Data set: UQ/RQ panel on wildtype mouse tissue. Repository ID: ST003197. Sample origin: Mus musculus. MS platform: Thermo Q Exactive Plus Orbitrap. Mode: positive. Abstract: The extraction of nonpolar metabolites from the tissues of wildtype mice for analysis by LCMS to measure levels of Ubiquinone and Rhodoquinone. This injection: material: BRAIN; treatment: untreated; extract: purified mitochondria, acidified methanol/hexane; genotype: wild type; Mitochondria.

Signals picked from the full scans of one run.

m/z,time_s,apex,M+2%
827.456,589,2.4e4,-
875.721,589,2.3e4,-
937.449,589,6.0e4,-
824.448,589,4.3e4,-
919.483,589,2.9e4,-
953.465,589,2.4e4,-
877.536,589,5.3e4,-
896.464,589,2.9e4,-
613.524,589,2.6e4,-
983.476,589,2.6e4,-
824.615,589,2.6e4,-
899.480,589,2.6e4,-
963.478,589,2.5e4,-
897.480,590,2.4e4,-
854.412,590,1.1e5,-
924.505,590,5.1e4,-
948.501,590,2.4e4,-
885.534,590,9.4e4,-
857.424,590,4.8e4,-
855.414,590,6.4e4,-
977.454,590,5.8e4,-
803.444,590,3.8e4,-
913.568,590,7.8e4,-
920.480,590,2.7e4,-
963.492,590,2.6e4,-
884.523,590,6.1e4,-
902.437,591,5.6e4,-
979.468,591,4.5e4,-
864.591,591,3.9e4,-
978.455,591,3.7e4,-
752.540,591,2.6e4,-
779.432,591,2.3e4,-
966.486,591,1.0e5,-
853.473,591,2.3e4,-
842.445,591,2.3e4,-
877.556,591,5.3e4,-
809.593,591,5.0e4,-
655.564,591,3.8e4,-
833.709,591,2.4e4,-
775.601,591,2.3e4,-
998.484,591,2.3e4,-
780.547,591,3.0e4,-
872.475,591,2.3e4,-
825.470,591,2.3e4,-
890.458,591,8.5e4,-
931.461,591,2.7e4,-
865.425,591,2.6e4,-
903.572,592,5.6e4,-
940.464,592,5.0e4,-
864.595,592,3.6e4,-
919.499,592,2.4e4,-
845.543,592,2.2e4,-
654.551,592,5.0e4,-
891.627,592,4.8e4,-
799.673,592,2.7e4,-
878.518,592,4.9e4,-
818.445,592,3.1e4,-
852.472,592,2.8e4,-
863.562,592,7.3e4,-
877.541,592,5.1e4,-
844.457,592,5.0e4,-
856.424,592,4.1e4,-
980.468,592,2.7e4,-
975.426,592,2.5e4,-
886.537,593,6.5e4,-
824.464,593,4.1e4,-
978.452,593,3.2e4,-
880.465,593,5.9e4,-
796.622,593,3.4e4,-
915.462,593,2.3e4,-
798.530,593,2.9e4,-
824.447,594,3.3e4,-
970.485,594,2.3e4,-
796.613,594,3.0e4,-
864.423,594,4.0e4,-
848.459,594,3.1e4,-
919.495,594,2.4e4,-
915.431,594,2.4e4,-
845.545,594,2.2e4,-
908.637,594,5.2e4,-
864.450,594,4.1e4,-
915.604,595,2.6e4,-
908.608,595,5.2e4,-
926.516,595,5.9e4,-
879.501,595,2.7e4,-
878.569,595,3.2e4,-
875.490,595,2.7e4,-
903.570,595,4.6e4,-
914.580,595,3.5e4,-
978.459,595,2.5e4,-
891.462,596,3.9e4,-
931.576,596,3.1e4,-
856.572,596,5.0e4,-
875.720,596,2.5e4,-
781.550,596,2.3e4,-
950.509,596,2.6e4,-
937.437,596,3.0e4,-
796.606,597,3.7e4,-
924.503,597,2.7e4,-
927.536,597,5.1e4,-
880.600,597,4.4e4,-
827.577,597,2.6e4,-
800.669,597,3.3e4,-
969.501,597,2.5e4,-
781.560,597,2.2e4,-
926.519,598,4.9e4,-
770.592,598,3.1e4,-
828.542,598,3.2e4,-
864.448,598,3.1e4,-
774.599,598,4.5e4,-
892.478,598,3.1e4,-
798.523,598,2.6e4,-
845.548,598,2.4e4,-
848.456,598,2.4e4,-
908.608,599,4.5e4,-
789.531,600,7.5e4,-
939.467,600,2.9e4,-
861.549,600,5.2e4,-
796.615,600,3.5e4,-
804.571,600,2.5e4,-
867.465,601,3.0e4,-
918.548,601,4.5e4,-
798.532,601,2.8e4,-
882.504,601,6.9e4,-
842.597,601,6.2e4,-
993.551,601,2.2e4,-
892.517,601,7.7e4,-
762.487,601,5.4e4,-
828.543,601,5.2e4,-
843.612,601,2.8e4,-
946.557,601,2.8e4,-
880.484,601,1.1e5,-
808.466,601,7.0e4,-
772.522,601,4.4e4,-
914.599,601,4.4e4,-
823.664,601,3.9e4,-
992.564,601,3.5e4,-
936.576,601,3.4e4,-
989.483,601,2.6e4,-
955.529,601,1.1e5,-
824.531,601,5.4e4,-
879.480,601,3.9e4,-
924.557,601,3.5e4,-
948.736,601,2.3e4,-
999.521,601,2.2e4,-
922.726,601,5.9e4,-
886.564,601,5.8e4,-
908.504,601,3.8e4,-
763.497,601,2.7e4,-
920.564,601,2.2e4,-
903.465,602,4.5e4,-
770.508,602,2.7e4,-
932.526,602,1.1e5,-
771.506,602,9.1e4,-
857.570,602,8.9e4,-
860.531,602,7.8e4,-
838.678,602,6.9e4,-
878.462,602,5.8e4,-
781.556,602,5.1e4,-
902.479,602,4.0e4,-
957.539,602,3.6e4,-
885.554,602,1.1e5,-
862.533,602,5.4e4,-
968.549,602,3.0e4,-
919.543,602,2.6e4,-
845.558,602,2.4e4,-
913.589,602,1.0e5,-
827.560,602,2.6e4,-
830.567,602,3.4e4,-
822.640,603,4.8e4,-
773.512,603,2.6e4,-
927.751,603,5.2e4,-
830.543,603,4.6e4,-
908.605,603,5.1e4,-
872.552,603,3.0e4,-
915.622,603,2.6e4,-
949.520,603,6.8e4,-
874.486,603,4.2e4,-
947.497,603,3.5e4,-
926.541,604,6.7e4,-
774.551,604,3.6e4,-
832.249,604,3.5e4,-
850.485,604,9.1e4,-
927.541,604,6.6e4,-
927.732,604,4.9e4,-
798.531,604,4.1e4,-
827.572,604,2.6e4,-
796.636,604,2.5e4,-
802.463,604,4.4e4,-
828.511,604,4.5e4,-
857.601,604,4.4e4,-
800.649,604,2.7e4,-
880.594,605,5.8e4,-
903.565,605,3.8e4,-
774.592,605,4.1e4,-
796.618,605,3.3e4,-
857.575,605,3.1e4,-
844.456,605,2.6e4,-
872.714,606,2.4e4,-
945.487,606,3.5e4,-
